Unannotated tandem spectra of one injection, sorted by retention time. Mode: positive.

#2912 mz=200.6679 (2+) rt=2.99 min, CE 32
58.0654:9 72.0816:4 75.6203:5 84.0814:14 84.9602:13 85.0761:24 86.0971:20 98.5948:10 112.1124:100 113.1154:8 129.1387:39 136.9315:9 142.1233:19 144.9982:10 153.0560:5 154.9419:14 156.1507:6 158.1182:25 159.0138:42 168.9254:7 172.9535:12 173.0163:5 173.0500:16 182.9051:6 182.9419:8 183.9117:36 185.9726:6 186.9658:15 187.0206:13 188.1286:93 189.1313:6 192.1556:6 200.6677:5 213.2100:10 218.5308:5 343.2667:7

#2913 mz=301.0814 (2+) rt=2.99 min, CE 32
54.9655:5 72.0811:19 84.0445:45 84.0807:29 88.0392:10 102.0550:35 104.2077:6 108.0820:5 123.5471:6 124.0399:9 129.1020:14 130.0505:8 141.0654:19 151.0865:28 153.0221:5 159.0771:17 169.0971:8 187.0738:8 231.4980:6 263.9412:7 267.0166:14 276.0958:12 283.0501:100 283.1273:30 283.4200:11 285.0290:42 292.0751:7 303.0553:35 358.1191:7 409.0904:9 413.6469:8

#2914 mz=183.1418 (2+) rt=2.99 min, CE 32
69.0336:4 84.0807:3 104.9634:4 105.9347:4 112.1119:5 124.0487:3 126.6074:2 129.0550:2 132.9580:5 137.0792:10 141.0498:2 148.0396:17 150.9645:8 155.0751:3 166.0500:100 168.0461:13

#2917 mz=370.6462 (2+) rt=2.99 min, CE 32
84.0445:100 84.0804:9 85.0762:24 101.0709:16 102.0546:10 110.0714:62 112.1120:42 129.0668:10 129.1387:51 156.0770:5 158.1187:10 167.0819:15 195.0765:22 213.0873:20 213.2076:27 221.1046:10 225.0994:12 240.0975:5 241.0825:23 241.6038:5 242.0927:6 242.1860:59 243.1100:17 249.0984:13 250.6092:7 258.1069:4 267.1088:9 344.1254:15 353.1261:14 354.1381:10 372.1529:9 378.1416:6 465.1758:10 482.2003:5 483.1820:14 500.2056:6

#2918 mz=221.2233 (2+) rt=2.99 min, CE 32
58.0656:14 70.0643:4 84.0807:39 84.9597:7 85.0759:25 85.0859:5 90.9766:8 95.0872:5 98.0964:6 104.1072:8 108.7925:4 112.1122:100 113.1161:5 129.1388:53 130.1431:5 148.9905:7 161.0123:9 161.9612:11 172.9580:5 179.0226:7 193.0036:6 212.7133:7 213.2102:6 221.2243:14 297.2888:5 313.3076:26 314.3097:5 355.9885:5

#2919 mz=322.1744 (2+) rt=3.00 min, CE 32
70.0655:27 84.0444:21 84.2287:16 86.0967:23 110.0721:18 218.8694:21 229.1272:15 253.0959:32 258.8633:21 308.0479:100 308.9001:31 433.8085:16

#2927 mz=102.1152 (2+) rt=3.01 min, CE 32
56.0499:6 56.9651:3 57.0577:4 58.0654:9 60.0448:15 60.0811:7 71.0731:20 71.5747:2 71.9520:11 72.0810:11 74.0601:6 84.0448:3 84.0807:5 84.9598:100 85.0286:18 85.0888:9 87.0680:13 112.1121:8

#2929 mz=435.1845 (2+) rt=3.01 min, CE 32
70.0654:10 84.0452:7 84.0811:13 102.0548:8 110.0716:7 116.0710:21 124.0757:10 125.0713:8 129.1028:14 129.1386:6 139.1221:6 141.0664:18 159.0765:18 167.7386:6 170.0809:14 171.0771:24 187.0721:11 199.0560:8 200.0390:10 217.0644:100 217.1115:6 251.0534:7 275.0536:45 302.8119:7 338.0829:31 412.6983:7 417.1289:22 550.2452:6 593.2706:6

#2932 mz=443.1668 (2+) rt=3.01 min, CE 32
84.0812:20 84.5330:12 110.0712:22 112.1131:20 122.7753:12 129.1390:38 183.4190:14 214.2137:16 376.6502:31 385.6511:18 434.1652:20 434.6593:22 443.1677:100

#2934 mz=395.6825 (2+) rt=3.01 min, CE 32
69.4626:13 72.0812:71 84.0445:41 84.0812:31 88.0397:17 101.0713:15 102.0548:26 129.1024:100 129.1396:16 181.0614:22 222.3954:13 227.0673:19 240.1360:43 262.1404:54 337.1492:31 355.1605:65 373.1746:30 390.2002:22 539.8862:15

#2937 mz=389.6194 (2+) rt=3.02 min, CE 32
60.2635:18 60.4698:18 72.0809:87 74.0600:94 84.0448:69 84.0809:40 101.0714:26 102.0554:21 110.0714:61 116.0710:51 129.1029:66 132.9874:18 143.0828:23 145.0614:32 147.1145:19 159.1147:27 161.0930:100 189.0882:63 258.1515:32 270.1487:23 402.9748:16 490.2619:71 589.3240:41

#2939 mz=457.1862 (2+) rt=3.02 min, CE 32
144.2285:91 395.6241:100

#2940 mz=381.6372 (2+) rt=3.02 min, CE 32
70.0652:64 84.0808:84 86.0961:100 110.0706:94 129.1033:73 217.0664:69 418.8948:58 609.6819:54

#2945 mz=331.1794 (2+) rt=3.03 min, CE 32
72.0812:11 84.0442:21 84.0803:17 86.0965:60 95.2279:7 121.1639:7 129.1025:51 143.1178:100 171.1141:17 183.1138:10 211.1073:10 258.1071:20 272.3483:8 282.6923:9 313.0185:19 322.1749:9 359.1101:11 397.6589:9 491.2551:39

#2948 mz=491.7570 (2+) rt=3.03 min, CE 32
84.0445:17 84.0809:36 86.0965:20 87.0556:25 101.0710:7 102.0546:7 110.0714:52 115.0501:7 129.1024:67 130.0499:11 132.0768:23 147.0756:10 155.0929:8 212.0948:11 221.1040:7 226.0818:10 229.1187:14 243.1068:12 246.1472:14 249.0984:11 266.1240:15 362.1600:7 370.7059:10 380.1659:9 417.7006:7 426.2133:16 426.7090:13 435.2157:7 439.7323:8 469.2486:7 474.2341:8 483.2452:23 483.7411:11 491.7567:100 737.3698:7 740.4067:10

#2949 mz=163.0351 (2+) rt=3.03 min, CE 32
55.9347:20 70.9421:7 71.9294:17 72.9372:17 72.9576:3 73.9449:4 84.9598:88 86.9732:5 88.9525:5 89.9401:10 90.9478:13 98.9871:4 102.9687:25 105.9350:100 107.9510:7 116.9473:4 117.0547:4 117.9325:6 118.0015:3 118.9420:6 120.9782:3 123.9455:36 130.9634:8 133.0069:9 135.9440:4 136.9528:3 142.0117:12 144.9932:4 145.0257:7 148.9734:6 149.0452:3 149.9613:21 154.0298:11 163.0374:15 167.0547:4 167.9712:6

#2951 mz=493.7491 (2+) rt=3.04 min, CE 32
70.6961:3 72.8589:2 74.0596:3 84.0443:13 84.0806:14 85.0461:3 86.0967:3 102.0546:7 106.0493:3 110.0715:62 111.0735:3 129.1028:19 130.0502:5 136.0765:3 138.0679:3 150.0676:3 164.4034:3 167.0925:4 195.0844:16 207.1000:4 216.1405:3 237.6459:3 290.1616:6 308.1741:5 377.2007:4 395.2024:3 432.2246:4 432.7176:4 441.2228:5 484.7454:9 485.2461:6 493.7491:100

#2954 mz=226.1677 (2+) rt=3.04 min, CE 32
50.6995:2 58.0654:9 61.4923:3 80.9891:2 84.0451:2 84.0808:10 90.9769:2 112.1120:16 180.1195:3 181.9174:11 192.9834:3 199.9273:5 208.0332:12 208.6490:15 209.1527:3 210.0280:7 210.9917:6 217.6549:23 218.1568:6 228.0423:100 228.9991:37 230.0014:18 230.9988:3 247.0102:3 305.1873:4 323.1950:4

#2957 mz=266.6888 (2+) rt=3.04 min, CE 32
70.0656:43 72.0812:100 84.0440:31 84.0812:59 98.0970:42 112.1125:68 129.1382:25 130.0507:31 158.1182:41 174.9057:25 220.1008:34 239.1515:51 241.0845:28 248.9039:29 248.9854:78 257.6819:31 268.9788:37 284.0340:36 285.0146:65 339.2791:50 431.5645:24 433.2049:30

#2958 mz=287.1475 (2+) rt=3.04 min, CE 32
70.1553:49 84.0441:85 84.0812:58 86.0964:84 106.0505:53 110.0716:63 118.6710:56 129.1035:100 129.1390:82 202.5261:59 270.9731:89

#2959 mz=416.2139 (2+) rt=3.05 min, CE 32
70.0654:32 74.3097:5 84.0445:8 84.0805:8 110.0714:8 112.0875:48 136.0612:5 140.0816:19 157.1081:7 164.1895:7 191.0811:7 226.1188:15 234.0867:6 241.0759:8 241.1295:100 252.0991:11 269.1231:16 286.1503:5 287.1356:58 399.1545:6 650.4348:5

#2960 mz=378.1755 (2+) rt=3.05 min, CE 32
70.0657:75 71.1131:51 110.0718:100 129.1020:99 225.6446:60 290.5478:97 304.5439:88 308.6184:53

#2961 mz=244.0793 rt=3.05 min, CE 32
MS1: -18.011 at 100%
70.0653:100 84.0807:44 88.0755:53 98.0972:37 130.0892:30 147.1127:33 183.9100:42 185.9079:65 226.0694:79 229.9313:62 230.0031:44

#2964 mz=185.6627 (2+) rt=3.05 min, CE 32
56.0498:2 58.0655:7 72.0807:3 84.0808:9 85.0760:20 86.0963:6 98.5939:7 102.0552:9 112.1122:100 113.1160:6 126.0550:3 129.1388:26 130.1221:6 156.1499:3 158.1178:75 159.1208:5 167.0531:3 177.1491:6 213.2080:3 313.2599:5

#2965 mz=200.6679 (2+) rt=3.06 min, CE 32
56.8161:4 58.0653:8 84.0808:62 84.9599:27 85.0648:9 85.0762:24 86.0964:16 112.1123:79 114.0550:5 126.0917:42 129.1385:30 136.9304:10 142.1229:20 144.1022:89 144.9972:9 145.1054:10 145.9993:7 154.0872:7 154.9401:6 158.1186:16 159.0143:47 172.0971:100 172.9521:9 173.0492:16 173.0996:10 182.9067:6 183.9129:24 186.9662:11 187.0186:11 188.1279:68 343.2742:6

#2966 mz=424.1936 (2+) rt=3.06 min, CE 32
72.0810:37 84.0447:54 84.0806:46 96.0451:18 101.0711:23 102.0550:27 110.0715:19 129.1027:78 141.0657:75 159.0773:100 180.6707:23 187.0725:77 240.1349:26 262.1431:55 372.1898:22 373.1684:24 390.1940:29 424.1977:48 546.2951:29 661.3151:27

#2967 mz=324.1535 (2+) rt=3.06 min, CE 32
70.0289:4 70.0653:13 72.0810:26 84.0446:14 88.0395:20 102.0551:13 112.0870:9 115.0867:3 127.0868:16 130.0501:11 140.0822:4 142.0866:14 148.0602:12 152.0712:5 157.1085:8 169.0971:7 170.0802:5 187.1081:100 188.1109:7 215.1030:9 239.1515:5 241.0814:5 241.1306:7 259.0933:7 286.1526:5 287.1373:4 304.1619:6 306.6341:6 371.2040:5 397.1824:4 415.1944:11 416.1839:7 433.2046:66 434.2068:12 500.2490:4 532.2759:5

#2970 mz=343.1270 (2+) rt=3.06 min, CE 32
70.0653:12 72.0810:11 84.0446:16 102.0550:14 112.0871:10 156.5715:13 165.5764:14 184.0683:18 185.1037:19 193.0742:10 197.0937:7 205.0791:72 205.5782:14 214.0846:85 214.5859:14 223.0897:27 235.0389:10 239.1503:12 241.0821:9 253.0506:14 255.6026:16 269.6006:48 270.1010:15 278.6057:33 279.1076:7 285.6136:13 297.0382:6 315.0494:8 325.1162:25 325.6137:14 334.1218:46 334.6195:21 343.1271:100 367.1286:19 371.2055:7 409.1500:14

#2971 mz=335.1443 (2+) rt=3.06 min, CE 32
70.0654:16 71.9177:4 72.0809:17 84.0447:6 102.0551:5 112.0871:18 113.0717:4 115.0868:15 127.0874:6 142.0877:6 169.0980:4 187.1082:54 188.1124:4 215.1035:13 239.1511:19 241.0822:6 241.1315:15 247.6172:4 256.1795:6 259.0937:9 269.1279:5 274.1897:5 287.1371:11 335.1440:71 354.1833:5 371.2018:8 403.2332:10 416.1800:17 433.2067:4 500.2497:4 518.2561:6 532.2729:48 533.2727:13 647.0483:3 647.3005:100 648.2998:28

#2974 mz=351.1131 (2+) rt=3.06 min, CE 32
70.0654:14 72.0810:11 84.0445:52 88.0394:6 102.0551:83 112.0871:14 130.0504:17 148.0605:11 155.0816:9 185.1035:23 187.1082:14 213.0682:8 222.0708:8 239.1514:9 246.5861:7 254.5846:7 263.5891:54 264.0920:12 277.5864:61 278.0870:14 286.5923:24 290.1025:17 299.1077:100 299.6088:33 300.1122:6 310.1005:9 312.0756:6 328.1118:6 333.1028:7 342.1094:11 351.1117:26 383.1042:9 397.1265:8 425.1228:50 426.1230:9 554.1631:12

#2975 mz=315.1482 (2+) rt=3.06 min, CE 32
55.0546:5 70.0652:28 72.0809:39 84.0444:31 85.0282:4 88.0394:24 99.0917:5 102.0550:28 112.0870:21 115.0867:6 127.0868:22 130.0499:19 140.0818:8 141.1023:16 142.0862:15 148.0601:5 152.0706:12 157.1086:23 169.0973:14 170.0796:6 187.1079:100 188.1109:7 215.1027:8 239.1501:9 241.0812:9 241.1306:6 259.0923:5 286.1514:11 297.6297:7 353.1931:6 371.2039:5 387.1989:6 397.1823:20 398.1771:7 415.1934:56 416.1954:10

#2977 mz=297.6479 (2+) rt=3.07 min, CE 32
70.0652:3 72.0808:3 73.0470:7 75.0553:3 84.0442:6 84.0809:9 91.0564:3 102.0547:3 103.0545:3 112.0880:2 120.0809:100 121.0840:6 129.1024:25 130.0500:4 141.1028:3 152.0716:6 169.0609:2 177.1019:3 186.0878:3 205.0974:2 225.0442:4 239.1494:3 240.1352:6 262.1395:11 265.0203:15 266.0212:4 266.9955:8 281.0513:49 282.0517:14 283.0305:26 284.0316:8 300.0625:54 373.1769:2 397.1799:3 447.2195:11 448.2189:3

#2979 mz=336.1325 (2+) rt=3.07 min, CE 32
70.0282:7 70.0652:23 72.0808:18 84.0446:15 102.0549:12 112.0871:22 115.0871:11 130.0491:6 185.1040:13 187.1078:40 188.1114:15 218.5970:9 225.6057:8 239.1503:19 239.6033:8 241.1312:7 248.6088:16 262.6073:16 265.1064:6 281.1195:7 294.1454:9 295.1194:17 295.6171:8 304.1246:16 304.6203:7 313.1296:24 318.1213:18 318.6206:7 327.1280:28 327.6260:9 336.1332:100 417.1823:9 532.2683:6 533.2740:36 648.3030:75 649.3073:20

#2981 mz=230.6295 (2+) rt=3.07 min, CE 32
56.0500:70 66.7719:19 70.0657:28 72.0811:36 84.0438:100 84.9605:23 85.0290:26 94.0649:35 102.0554:91 112.1119:37 122.0599:47 129.0661:37 135.9052:23 136.9044:66 164.8989:36 167.0813:55 170.9131:28 187.1095:28 188.9246:55 195.0772:50 196.0606:42 203.8219:30 216.6228:28 216.9200:63 246.1561:42 309.1694:24 311.1820:32 377.1939:94 420.9557:23

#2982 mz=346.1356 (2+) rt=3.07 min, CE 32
70.0290:45 70.0655:14 84.0441:30 88.0393:24 102.0544:12 112.0868:13 130.0497:12 185.1019:16 236.1368:51 258.5894:11 262.6091:14 272.0932:13 272.5869:38 278.1587:25 281.0999:11 298.0941:13 304.1229:11 305.0978:18 307.0944:21 313.1310:13 314.1039:24 318.1190:13 327.1281:25 327.6103:13 328.1067:40 328.6012:11 336.1317:68 336.6277:25 337.1116:15 346.1335:100 351.1632:38 393.1880:39 540.2407:15 652.2553:12 669.2822:82 670.2826:25

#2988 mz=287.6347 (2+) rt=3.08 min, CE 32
84.0808:10 85.0283:6 91.0544:4 110.0715:46 110.0966:19 119.0497:7 123.0440:5 136.0759:100 137.0793:7 139.1234:5 147.0443:4 152.5924:48 153.0944:8 155.1161:3 161.1056:4 165.0546:24 166.5889:10 167.0907:8 167.1198:9 178.0601:3 182.0810:23 193.1072:3 195.1149:26 211.0600:3 243.1131:3 257.1262:56 257.6286:13 265.6393:11 266.1433:3 279.1206:6 287.6312:4 304.1778:14 331.1893:3 332.1709:20 333.1710:4 349.1952:3

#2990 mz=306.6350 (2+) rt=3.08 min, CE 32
55.0547:15 70.0653:40 72.0810:49 84.0445:100 85.0284:13 102.0551:64 110.0239:14 112.0869:31 130.0501:67 140.0820:21 141.1024:16 148.0607:30 152.0708:56 157.1094:27 159.5822:19 164.0825:12 168.5862:19 169.0960:11 170.0816:26 187.1067:20 195.0769:15 219.1117:17 239.1497:21 241.0820:39 242.1124:12 248.1399:12 259.0931:57 276.1347:12 294.1445:35 297.6292:14 306.6346:26 318.1574:23 336.1660:42 397.1830:35 415.1935:21 465.2115:11

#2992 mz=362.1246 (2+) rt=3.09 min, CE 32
70.0287:35 70.0652:9 84.0444:26 88.0394:28 112.0870:11 185.1047:13 258.5850:11 259.0874:10 267.5633:17 272.0914:8 272.5846:35 273.0848:9 281.5948:9 284.0935:12 284.5841:17 288.5749:9 293.5988:10 298.0934:13 305.0965:19 305.5904:11 307.0970:29 310.0976:16 310.5956:8 314.1049:31 314.6054:12 319.0948:11 319.5882:12 323.1027:8 328.1010:93 328.6049:28 336.6111:12 337.1059:100 337.6083:22 353.0943:24 425.1302:8 568.1677:9

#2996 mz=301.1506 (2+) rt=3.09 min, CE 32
56.0498:8 70.0649:20 72.0808:17 84.0445:57 85.0283:14 88.0395:11 102.0554:90 112.0869:26 127.0869:9 128.0698:7 130.0493:8 142.0863:8 151.0898:7 152.0705:9 154.0491:8 157.1103:7 168.5869:7 187.1073:66 226.1210:7 239.1525:12 241.1319:13 258.1537:7 267.0192:16 269.0047:7 283.0500:100 285.0280:41 286.1530:11 303.0595:33 303.1823:17 336.1679:7 371.2019:16 387.1977:46 388.2069:8 402.2480:7 472.2526:10 500.2473:17

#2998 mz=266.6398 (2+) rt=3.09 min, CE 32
55.0546:10 69.0336:11 70.0651:17 72.0808:100 84.0443:17 84.0807:23 85.0278:7 85.0757:18 98.0962:21 102.0550:22 112.0863:11 112.1123:40 129.1389:20 130.0506:12 136.0751:7 148.0593:11 158.0820:10 158.1172:29 176.0917:19 182.1634:9 188.0699:16 190.6551:8 197.6645:7 218.6658:11 223.1915:14 238.9882:9 239.1540:28 241.0796:8 242.1819:7 243.6374:10 248.6774:8 257.6837:19 259.0910:8 339.2758:25 415.1942:11 433.2071:40

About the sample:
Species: Homo sapiens
Mass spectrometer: Thermo Q Exactive HF-X Orbitrap
Study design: Pilot study testing the feasibility of untargeted metabolomics on human seminal plasma from a cohort on environmental effects on sperm and development. Samples are grouped by semen quality and live birth outcome, alongside NIST plasma reference material and pooled QC samples.
Clinical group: low semen quality
Material: seminal plasma
Birth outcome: Not-live birth
Sample: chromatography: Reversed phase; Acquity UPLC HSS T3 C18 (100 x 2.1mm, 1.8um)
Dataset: Sperm Environmental Epigenetics and Development Study (SEEDS)
